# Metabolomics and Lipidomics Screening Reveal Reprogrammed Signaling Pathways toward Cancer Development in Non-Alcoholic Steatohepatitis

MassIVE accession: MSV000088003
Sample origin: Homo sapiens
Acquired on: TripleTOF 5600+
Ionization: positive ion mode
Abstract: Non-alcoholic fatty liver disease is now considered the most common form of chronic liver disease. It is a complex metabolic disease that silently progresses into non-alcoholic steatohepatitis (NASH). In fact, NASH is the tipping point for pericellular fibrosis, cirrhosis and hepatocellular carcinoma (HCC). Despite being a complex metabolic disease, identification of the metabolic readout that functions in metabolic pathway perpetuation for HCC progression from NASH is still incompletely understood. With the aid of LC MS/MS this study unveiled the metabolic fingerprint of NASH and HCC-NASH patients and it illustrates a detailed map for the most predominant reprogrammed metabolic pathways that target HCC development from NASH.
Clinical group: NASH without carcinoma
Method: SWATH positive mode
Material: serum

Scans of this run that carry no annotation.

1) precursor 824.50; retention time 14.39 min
mz: 355.265 373.272 425.133 426.137 426.323 431.276 432.278 817.576 818.580 819.572
abundance: 0.345 0.528 0.541 0.155 0.243 1.000 0.237 0.938 0.703 0.208

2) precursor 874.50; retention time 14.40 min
mz: 447.252 448.256 449.249 450.255 488.281 855.538 856.541 857.544 858.545 859.527
abundance: 1.000 0.331 0.148 0.027 0.048 0.587 0.328 0.170 0.061 0.032

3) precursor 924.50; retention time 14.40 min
mz: 120.083 416.215 521.183 702.352 740.307 908.262 910.542 913.484 915.322 915.510
abundance: 0.538 1.000 0.604 0.470 0.392 0.435 0.432 0.565 0.449 0.435

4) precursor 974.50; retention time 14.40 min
mz: 120.081 136.075 248.125 416.214 417.224 544.266 684.334 702.339 952.998 972.135
abundance: 0.485 0.395 0.382 1.000 0.370 0.354 0.408 0.642 0.576 0.371

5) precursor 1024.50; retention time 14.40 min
mz: 120.080 248.124 416.215 702.347 740.303 944.475 1000.994 1008.510 1008.589 1011.863
abundance: 0.336 0.289 1.000 0.521 0.299 0.256 0.253 0.253 0.314 0.254

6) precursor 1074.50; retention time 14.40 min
mz: 416.215 417.221 702.329 1054.323 1056.494 1056.923 1061.608 1061.755 1063.921 1064.705
abundance: 0.807 0.401 1.000 0.451 0.418 0.436 0.420 0.469 0.467 0.589

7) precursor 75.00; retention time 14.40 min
mz: 51.023 53.001 55.055 57.034 58.064 59.049 60.051 61.029 69.045 70.064
abundance: 0.093 0.198 0.144 0.065 0.075 1.000 0.025 0.068 0.199 0.063

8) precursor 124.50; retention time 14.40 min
mz: 55.056 58.067 59.050 59.073 65.038 73.066 79.052 118.087 120.081 122.096
abundance: 0.120 0.360 0.297 0.166 0.157 0.106 0.107 1.000 0.155 0.103

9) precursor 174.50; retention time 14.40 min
mz: 73.064 133.065 135.044 135.107 149.023 158.097 158.154 163.039 163.119 170.095
abundance: 0.220 0.188 0.240 0.158 0.340 0.178 1.000 0.173 0.164 0.194

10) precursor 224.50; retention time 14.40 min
mz: 77.037 95.085 149.025 159.066 165.058 177.056 205.161 207.163 219.177 220.182
abundance: 0.273 0.377 1.000 0.254 0.393 0.305 0.763 0.295 0.286 0.407

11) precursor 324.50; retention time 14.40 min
mz: 112.895 165.162 189.164 207.177 285.189 302.217 303.234 314.345 318.291 320.295
abundance: 0.332 0.950 0.825 0.391 0.813 0.538 0.661 1.000 0.998 0.480

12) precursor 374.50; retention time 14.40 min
mz: 105.070 113.060 149.023 159.118 355.263 356.267 357.268 359.215 361.235 362.325
abundance: 0.288 0.150 0.125 0.107 1.000 0.359 0.096 0.106 0.181 0.198

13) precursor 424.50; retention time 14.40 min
mz: 337.254 355.264 356.267 373.274 374.277 387.181 391.283 409.163 414.300 415.302
abundance: 0.059 1.000 0.372 0.532 0.192 0.099 0.077 0.113 0.161 0.058

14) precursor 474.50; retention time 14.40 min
mz: 341.017 414.298 415.301 429.094 432.309 433.317 445.122 457.187 467.203 472.300
abundance: 0.501 1.000 0.423 0.321 0.567 0.264 0.394 0.546 0.336 0.594

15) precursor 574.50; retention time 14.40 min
mz: 184.072 542.314 543.324 550.387 560.328 562.315 563.339 566.320 569.290 571.174
abundance: 0.386 1.000 0.408 0.201 0.491 0.210 0.223 0.474 0.270 0.210

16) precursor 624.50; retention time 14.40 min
mz: 221.084 266.997 355.067 356.072 357.063 610.175 611.180 612.181 613.180 613.326
abundance: 0.200 0.174 0.738 0.398 0.202 1.000 0.898 0.568 0.272 0.151

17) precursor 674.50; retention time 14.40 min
mz: 285.192 302.215 341.022 355.070 429.094 653.345 654.371 663.325 664.419 666.317
abundance: 0.291 1.000 0.247 0.235 0.460 0.266 0.271 0.244 0.273 0.284

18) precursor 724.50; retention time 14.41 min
mz: 184.074 285.189 302.213 303.218 701.252 703.581 704.583 707.378 710.504 711.504
abundance: 0.435 0.261 1.000 0.214 0.242 0.613 0.300 0.276 0.453 0.191

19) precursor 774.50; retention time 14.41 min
mz: 373.274 409.159 431.271 447.240 758.212 759.214 760.220 760.577 761.414 763.288
abundance: 0.689 0.581 0.596 1.000 0.960 0.727 0.770 0.576 0.553 0.556

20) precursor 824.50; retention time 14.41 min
mz: 355.261 373.272 409.159 425.132 431.277 432.278 809.393 817.584 818.587 819.598
abundance: 0.439 0.461 0.220 0.392 1.000 0.236 0.127 0.693 0.522 0.195

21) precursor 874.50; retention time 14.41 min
mz: 416.214 447.251 448.255 449.252 472.308 488.279 855.535 856.541 857.541 858.540
abundance: 0.035 1.000 0.315 0.138 0.030 0.065 0.598 0.346 0.178 0.053

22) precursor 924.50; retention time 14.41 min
mz: 120.082 136.074 416.210 417.218 521.184 702.356 905.488 915.488 921.154 921.597
abundance: 0.469 0.433 1.000 0.311 0.363 0.306 0.489 0.361 0.329 0.373

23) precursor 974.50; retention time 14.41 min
mz: 120.079 248.122 398.200 416.211 702.338 968.342 969.452 970.457 971.955 972.158
abundance: 0.354 0.290 0.315 1.000 0.433 0.272 0.470 0.271 0.282 0.299

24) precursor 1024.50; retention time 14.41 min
mz: 136.075 248.121 288.153 416.214 417.220 684.320 702.337 982.491 1010.491 1010.645
abundance: 0.284 0.290 0.261 1.000 0.266 0.261 0.713 0.254 0.265 0.283

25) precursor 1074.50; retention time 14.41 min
mz: 288.153 416.210 702.339 703.340 1053.302 1055.312 1059.366 1061.530 1063.010 1069.144
abundance: 0.382 1.000 0.662 0.364 0.375 0.499 0.459 0.484 0.365 0.394

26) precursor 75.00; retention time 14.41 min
mz: 51.020 53.000 55.053 58.029 58.865 59.048 60.080 69.044 72.042 73.062
abundance: 0.062 0.117 0.079 0.061 0.063 1.000 0.120 0.100 0.062 0.046

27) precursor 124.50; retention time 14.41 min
mz: 58.066 59.050 59.073 65.039 73.065 93.061 115.058 118.088 121.029 122.100
abundance: 0.517 0.236 0.144 0.202 0.124 0.101 0.098 1.000 0.175 0.116

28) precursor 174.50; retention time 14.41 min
mz: 89.061 105.067 107.081 135.045 135.109 149.025 153.092 158.156 163.042 170.100
abundance: 0.173 0.166 0.159 0.305 0.164 0.531 0.160 1.000 0.243 0.222

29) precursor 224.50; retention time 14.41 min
mz: 95.086 141.000 149.024 158.027 159.067 165.056 173.092 205.156 219.175 220.181
abundance: 0.330 0.332 1.000 0.274 0.380 0.404 0.303 0.833 0.316 0.499

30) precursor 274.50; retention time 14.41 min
mz: 57.069 121.028 149.022 150.024 171.137 201.045 205.083 242.243 256.299 270.277
abundance: 0.027 0.037 1.000 0.108 0.033 0.053 0.090 0.033 0.105 0.029

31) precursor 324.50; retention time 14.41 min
mz: 165.164 189.163 207.174 285.187 302.216 303.234 314.340 317.109 318.292 320.293
abundance: 0.691 0.511 0.516 0.751 0.517 0.565 1.000 0.250 0.814 0.354

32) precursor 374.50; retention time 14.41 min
mz: 105.069 113.059 149.023 159.117 355.264 356.263 357.276 359.220 361.235 362.325
abundance: 0.661 0.279 0.206 0.120 1.000 0.367 0.118 0.142 0.175 0.210

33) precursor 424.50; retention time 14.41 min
mz: 105.070 121.065 355.263 356.268 373.276 374.277 387.181 391.281 409.163 414.302
abundance: 0.167 0.125 1.000 0.276 0.503 0.164 0.287 0.082 0.159 0.112

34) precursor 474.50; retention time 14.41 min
mz: 341.014 414.298 415.303 429.089 432.308 445.119 450.318 457.185 467.198 472.303
abundance: 0.450 1.000 0.294 0.371 0.415 0.348 0.300 0.380 0.260 0.368

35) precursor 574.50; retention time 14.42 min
mz: 104.106 184.074 526.244 542.327 543.333 559.138 560.340 561.173 562.332 566.332
abundance: 0.253 0.505 0.249 1.000 0.457 0.365 0.695 0.599 0.367 0.480

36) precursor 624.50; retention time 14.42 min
mz: 221.082 266.999 355.071 356.070 357.068 610.181 611.185 612.183 613.180 613.316
abundance: 0.198 0.152 0.604 0.249 0.146 1.000 0.483 0.448 0.202 0.148

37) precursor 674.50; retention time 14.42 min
mz: 207.174 285.190 302.216 303.219 341.024 429.089 662.379 664.295 665.359 671.265
abundance: 0.126 0.322 1.000 0.146 0.124 0.256 0.184 0.112 0.145 0.158

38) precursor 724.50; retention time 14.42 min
mz: 184.073 302.212 303.218 703.576 704.565 705.280 710.501 713.010 713.368 719.388
abundance: 0.586 1.000 0.262 0.985 0.448 0.395 0.355 0.232 0.344 0.241

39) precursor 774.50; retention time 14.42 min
mz: 409.162 410.172 425.139 756.840 758.215 759.223 760.202 760.450 763.406 768.478
abundance: 1.000 0.524 0.700 0.287 0.631 0.426 0.399 0.409 0.355 0.595

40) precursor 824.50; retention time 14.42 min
mz: 355.262 373.272 409.163 425.136 426.138 431.275 432.276 799.564 817.579 818.579
abundance: 0.236 0.382 0.362 1.000 0.303 0.653 0.252 0.188 0.603 0.389

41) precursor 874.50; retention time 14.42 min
mz: 416.215 447.254 448.258 449.248 489.284 852.546 855.541 856.543 857.541 858.543
abundance: 0.049 1.000 0.337 0.158 0.038 0.036 0.713 0.388 0.190 0.065

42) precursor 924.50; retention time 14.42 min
mz: 120.081 416.214 627.317 902.835 912.240 914.513 918.569 919.544 920.843 922.461
abundance: 0.530 1.000 0.416 0.483 0.461 0.490 0.448 0.488 0.546 0.461

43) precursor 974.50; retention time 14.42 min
mz: 120.080 248.122 416.213 702.340 703.330 944.757 967.775 968.749 971.202 971.958
abundance: 0.334 0.264 1.000 0.528 0.445 0.368 0.277 0.250 0.281 0.338

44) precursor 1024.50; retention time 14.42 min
mz: 120.081 248.120 288.155 398.204 416.211 417.216 556.261 702.345 1007.472 1015.521
abundance: 0.273 0.247 0.233 0.279 1.000 0.219 0.239 0.644 0.225 0.251

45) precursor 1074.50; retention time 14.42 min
mz: 248.121 416.215 702.340 1050.117 1052.154 1053.625 1062.872 1067.938 1069.036 1071.480
abundance: 0.550 1.000 0.426 0.499 0.502 0.535 0.542 0.575 0.489 0.504

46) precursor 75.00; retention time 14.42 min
mz: 53.003 53.039 58.066 59.050 60.051 61.027 61.040 69.045 70.065 72.081
abundance: 0.099 0.057 0.053 1.000 0.163 0.053 0.080 0.075 0.057 0.101

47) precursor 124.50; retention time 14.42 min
mz: 51.025 58.066 59.050 59.073 65.040 72.081 73.065 118.087 121.031 122.101
abundance: 0.100 0.582 0.347 0.178 0.162 0.166 0.158 1.000 0.186 0.133

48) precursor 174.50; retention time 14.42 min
mz: 135.042 135.101 149.023 150.029 155.105 158.101 158.154 162.113 163.040 170.097
abundance: 0.358 0.167 0.493 0.201 0.179 0.208 1.000 0.173 0.224 0.208

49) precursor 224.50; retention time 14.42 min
mz: 91.052 95.085 149.022 158.024 159.063 165.054 205.158 217.109 219.172 220.181
abundance: 0.215 0.306 1.000 0.283 0.272 0.269 0.665 0.286 0.213 0.209

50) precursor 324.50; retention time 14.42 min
mz: 133.101 165.162 189.167 285.190 301.218 302.219 303.229 314.344 318.294 320.300
abundance: 0.283 0.501 0.393 0.662 0.349 0.476 0.420 1.000 0.683 0.396

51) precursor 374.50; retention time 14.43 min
mz: 105.069 106.072 113.059 121.063 149.021 355.264 356.264 361.229 362.332 365.163
abundance: 1.000 0.096 0.181 0.160 0.141 0.515 0.119 0.089 0.078 0.076

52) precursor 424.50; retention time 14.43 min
mz: 105.070 121.065 267.122 355.263 356.269 373.272 374.276 387.179 388.183 409.162
abundance: 0.841 0.531 0.270 1.000 0.372 0.515 0.152 0.786 0.303 0.390

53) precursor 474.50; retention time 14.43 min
mz: 341.013 414.300 429.088 432.309 433.312 445.121 450.327 457.183 470.289 472.300
abundance: 0.601 1.000 0.397 0.447 0.298 0.604 0.313 0.510 0.356 0.572

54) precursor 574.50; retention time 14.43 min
mz: 184.074 542.323 543.326 551.371 560.328 562.342 563.312 565.264 566.313 567.311
abundance: 0.385 1.000 0.470 0.209 0.252 0.259 0.273 0.169 0.352 0.238

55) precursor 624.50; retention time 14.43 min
mz: 221.086 355.069 356.069 357.069 609.325 610.183 610.330 611.177 612.185 613.177
abundance: 0.133 0.609 0.212 0.142 0.201 1.000 0.137 0.519 0.426 0.186

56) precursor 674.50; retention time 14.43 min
mz: 165.163 189.162 207.172 285.188 286.187 302.213 303.216 429.085 653.343 663.305
abundance: 0.087 0.082 0.073 0.353 0.068 1.000 0.233 0.116 0.121 0.137

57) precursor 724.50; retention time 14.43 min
mz: 184.073 302.212 409.161 425.136 702.285 703.573 704.569 710.514 711.423 720.467
abundance: 0.628 1.000 0.742 0.722 0.188 0.702 0.380 0.407 0.276 0.230

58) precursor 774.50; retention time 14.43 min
mz: 377.227 387.183 404.212 409.162 410.162 425.135 755.401 757.339 758.239 759.349
abundance: 0.104 0.164 0.091 1.000 0.260 0.173 0.073 0.079 0.125 0.098

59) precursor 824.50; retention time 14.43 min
mz: 355.260 373.274 409.162 425.138 426.141 427.137 431.280 811.308 817.461 817.589
abundance: 0.031 0.039 0.083 1.000 0.300 0.137 0.060 0.034 0.034 0.056

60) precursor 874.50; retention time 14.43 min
mz: 120.080 425.134 447.253 448.253 449.256 855.138 855.542 856.542 857.538 861.471
abundance: 0.102 0.092 1.000 0.294 0.095 0.108 0.695 0.443 0.221 0.107
